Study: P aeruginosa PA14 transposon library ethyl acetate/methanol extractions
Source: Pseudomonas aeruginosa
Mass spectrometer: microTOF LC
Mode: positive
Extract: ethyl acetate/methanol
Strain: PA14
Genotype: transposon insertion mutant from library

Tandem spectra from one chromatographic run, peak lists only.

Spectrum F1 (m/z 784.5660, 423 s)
95.082(837)
122.099(10000)
123.097(1364)
124.090(1578)
339.341(765)
394.702(574)
438.783(622)
440.186(454)
495.252(837)
496.258(598)
509.400(479)
551.371(646)
552.338(550)
562.655(526)
607.365(598)
608.383(502)
663.464(502)
685.442(694)
690.959(742)

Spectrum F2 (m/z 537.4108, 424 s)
146.010(1853)
198.185(2223)
277.104(2038)
353.169(1945)
369.204(10000)
373.210(2130)
425.782(3056)
495.286(2963)
534.864(1205)

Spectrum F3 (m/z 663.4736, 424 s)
147.121(283)
307.120(238)
311.297(300)
327.073(1201)
328.091(260)
360.078(244)
383.143(2288)
384.150(374)
385.154(210)
439.203(3914)
440.209(1562)
441.205(300)
443.333(255)
495.267(10000)
496.271(3108)
497.269(459)
551.329(5361)
552.331(2502)
553.329(532)
554.368(277)
570.422(238)
607.388(2871)
608.394(1082)
609.404(345)

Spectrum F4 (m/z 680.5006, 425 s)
97.103(696)
304.297(585)
307.105(1449)
338.250(780)
339.347(836)
340.346(724)
342.271(529)
363.174(474)
375.318(1115)
383.137(4346)
384.149(807)
388.383(780)
419.206(529)
439.207(6685)
440.200(3372)
495.262(9805)
496.270(5542)
497.237(474)
537.306(891)
551.327(10000)
551.555(390)
552.332(2842)
552.646(641)
553.353(780)
607.392(8970)
608.401(1532)
609.386(1838)
610.381(557)
628.281(529)
663.452(3621)
664.478(362)
665.497(641)

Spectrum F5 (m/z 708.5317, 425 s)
102.093(968)
308.122(968)
335.045(677)
368.349(806)
383.150(903)
439.202(5581)
440.214(4709)
467.460(968)
495.267(9966)
496.263(2773)
527.672(1807)
537.400(516)
551.326(10000)
552.325(3999)
553.329(581)
607.386(7549)
608.400(3162)
609.397(613)
663.465(2773)
664.454(1064)
665.464(806)
705.476(581)

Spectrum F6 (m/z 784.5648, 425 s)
117.090(532)
122.097(10000)
123.091(1145)
124.089(1177)
125.092(371)
275.229(581)
302.166(452)
495.265(645)
663.434(306)
685.428(790)
694.868(597)
781.467(290)

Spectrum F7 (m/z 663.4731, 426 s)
147.115(660)
285.968(223)
307.103(556)
327.078(1194)
328.083(779)
329.075(297)
383.138(3613)
384.143(875)
439.202(5210)
440.204(1550)
441.208(341)
495.264(10000)
496.265(2151)
497.263(275)
526.792(230)
551.326(5581)
552.324(1803)
553.324(297)
577.153(230)
607.384(1299)
608.399(994)
661.475(223)

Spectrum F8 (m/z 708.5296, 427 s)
147.082(1262)
195.100(648)
302.209(1296)
376.305(1262)
383.131(819)
384.140(1024)
439.204(5049)
440.199(1877)
495.267(10000)
496.264(1809)
497.279(785)
498.282(682)
537.400(1331)
551.329(8394)
552.331(2661)
607.391(9146)
608.389(5322)
609.379(853)
663.453(5186)
664.456(1775)
665.470(444)
705.493(1058)
706.572(751)

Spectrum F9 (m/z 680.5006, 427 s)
114.088(844)
163.143(794)
225.155(521)
251.051(620)
256.258(521)
265.243(918)
307.104(521)
322.316(769)
327.077(1836)
338.354(670)
340.350(521)
342.234(595)
344.845(720)
383.147(1737)
384.154(1340)
398.203(695)
428.719(571)
439.204(6201)
440.201(1166)
447.340(695)
495.264(8140)
496.275(3398)
497.267(819)
551.330(10000)
552.330(2482)
553.329(992)
607.385(5186)
608.399(2532)
609.401(745)
610.402(769)
620.284(769)
622.683(918)
626.857(869)
663.450(2729)
664.453(1067)
678.492(720)

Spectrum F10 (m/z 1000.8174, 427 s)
120.053(517)
226.956(310)
258.170(502)
265.970(414)
291.198(369)
309.140(355)
334.182(591)
338.245(340)
338.342(1078)
339.340(384)
340.224(414)
341.068(369)
341.268(384)
342.321(428)
363.155(502)
364.213(561)
383.124(502)
439.200(1758)
440.202(399)
495.263(10000)
496.263(3574)
497.275(945)
498.282(325)
532.969(310)
551.328(8228)
552.331(2393)
553.347(724)
607.387(8936)
608.392(3899)
609.389(1152)
663.452(9409)
664.147(295)
664.455(4299)
665.447(1669)
666.459(532)
998.709(281)

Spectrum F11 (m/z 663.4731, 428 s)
251.040(358)
327.075(1155)
328.079(303)
363.163(729)
383.141(4182)
383.697(344)
384.146(674)
407.760(399)
439.202(6821)
440.216(2159)
441.200(385)
447.097(303)
495.261(10000)
496.262(2668)
496.693(261)
497.282(454)
512.567(289)
513.260(413)
521.785(275)
537.434(275)
539.388(303)
551.324(7993)
552.329(2971)
553.330(908)
554.337(316)
583.863(303)
607.393(1664)
608.383(1046)
609.403(550)
661.431(289)

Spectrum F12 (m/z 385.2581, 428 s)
102.013(1595)
118.971(705)
135.122(290)
143.968(249)
160.995(7739)
162.996(829)
175.009(218)
231.099(549)
273.036(342)
273.119(10000)
274.120(2445)
275.118(1482)

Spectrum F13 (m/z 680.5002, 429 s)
260.156(1197)
327.077(1267)
331.112(775)
340.349(880)
356.252(1057)
363.167(775)
371.363(1232)
383.137(1971)
392.082(739)
430.263(1127)
439.207(4084)
440.193(1338)
441.200(1620)
495.262(8203)
495.595(704)
496.269(2113)
497.274(528)
528.299(704)
537.391(669)
551.325(10000)
552.325(3064)
553.323(1584)
607.388(7993)
608.390(2712)
609.407(1267)
630.164(1549)
663.448(2888)
664.448(1760)
665.050(810)
678.447(739)

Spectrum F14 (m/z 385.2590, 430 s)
102.012(1875)
118.973(723)
160.997(4636)
162.992(317)
231.096(258)
273.121(10000)
274.123(623)
275.120(779)

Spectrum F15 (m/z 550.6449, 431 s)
115.961(2500)
197.109(2159)
219.208(2840)
298.349(10000)
299.342(2273)
315.211(2954)
323.273(2273)
450.392(3294)
547.428(3069)
548.595(2726)

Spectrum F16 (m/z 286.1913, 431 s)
130.066(1460)
146.058(2743)
147.097(1283)
159.058(1327)
162.054(1416)
174.054(1813)
175.065(6061)
186.054(10000)
187.063(2034)
188.070(7784)
200.077(796)
284.193(973)
284.333(1327)

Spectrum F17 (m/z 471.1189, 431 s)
117.055(329)
172.115(1364)
198.014(313)
276.170(392)
284.214(549)
368.354(329)
369.352(470)
467.342(376)
469.385(10000)

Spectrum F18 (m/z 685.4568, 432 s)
146.080(5916)
172.105(5305)
252.205(6938)
337.126(6735)
366.249(4695)
439.211(5305)
497.261(4898)
498.328(4487)
605.487(10000)
663.609(6938)
682.688(5102)

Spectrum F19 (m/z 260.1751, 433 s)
140.186(1279)
146.060(902)
147.064(1918)
148.070(978)
159.075(1203)
160.073(1955)
164.025(1504)
172.075(2143)
175.062(10000)
176.065(1955)
186.057(2256)
188.074(2519)
189.077(752)
201.085(902)
215.254(1354)
258.151(1542)

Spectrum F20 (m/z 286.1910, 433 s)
146.058(3524)
147.063(1394)
158.104(902)
159.064(1886)
174.058(1598)
175.063(10000)
184.071(943)
186.058(9756)
187.067(2214)
188.081(2583)
189.086(1558)
200.065(2541)
202.087(1803)
226.123(1148)
228.102(943)
242.155(861)
271.195(779)
284.325(1312)

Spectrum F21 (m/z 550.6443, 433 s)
85.098(3720)
209.136(2480)
213.137(1735)
241.144(1735)
266.065(1653)
286.183(4711)
298.343(10000)
488.826(3224)

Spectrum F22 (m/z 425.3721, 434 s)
123.048(829)
133.108(803)
243.119(544)
331.754(674)
365.251(570)
375.728(622)
391.255(518)
397.215(1244)
407.299(933)
422.372(648)
423.331(10000)

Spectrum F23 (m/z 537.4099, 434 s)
186.057(5120)
250.175(5363)
251.043(8780)
256.128(7313)
284.163(5363)
293.205(6826)
302.174(3900)
347.327(5853)
369.196(10000)
517.230(6340)
534.340(7313)
535.362(3413)

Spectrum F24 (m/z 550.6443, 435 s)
270.189(3157)
292.693(2500)
298.071(3157)
298.354(10000)
299.353(5000)
308.303(2631)
379.171(3815)
459.341(3027)
517.302(4738)
533.048(3289)
536.467(3554)
547.455(2106)
548.485(1974)

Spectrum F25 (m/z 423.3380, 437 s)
169.001(2283)
183.018(2205)
241.115(2363)
249.098(1576)
265.162(1496)
323.253(1654)
365.239(1969)
377.236(2599)
391.267(4489)
393.299(1811)
407.295(10000)
408.299(2992)

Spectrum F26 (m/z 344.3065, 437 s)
174.085(631)
192.060(1009)
230.165(1356)
231.164(1040)
244.163(725)
301.138(599)
319.232(883)
328.267(10000)
329.272(6466)
330.281(1104)
331.313(599)
341.372(536)
342.131(1609)
342.245(1293)
342.701(505)

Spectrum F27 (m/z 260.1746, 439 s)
130.066(1949)
132.051(1369)
146.059(2323)
147.067(995)
148.089(1037)
149.084(1493)
175.065(10000)
175.931(830)
176.072(2199)
182.087(1286)
186.054(2240)
187.062(746)
188.083(1742)
189.077(1327)
190.077(1037)
200.074(1369)
228.102(1244)
258.157(871)

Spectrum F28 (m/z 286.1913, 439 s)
93.061(1356)
146.052(1831)
147.067(953)
158.055(733)
174.059(1905)
175.064(4577)
176.066(953)
183.069(916)
185.084(842)
186.057(10000)
187.061(1062)
188.072(2893)
189.073(879)
198.104(1062)
199.101(1026)
200.085(1099)
201.071(1172)
202.084(2344)
212.105(1099)
214.161(733)
244.142(1245)
284.210(989)
284.315(1648)

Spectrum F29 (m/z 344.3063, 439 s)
240.234(3271)
245.179(2636)
314.244(2091)
328.270(10000)
329.134(2726)
329.269(5089)

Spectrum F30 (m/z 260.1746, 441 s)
130.066(2804)
146.064(795)
147.073(2175)
158.063(1631)
174.059(1088)
175.064(10000)
186.052(795)
188.075(3597)
189.073(1213)
220.058(920)
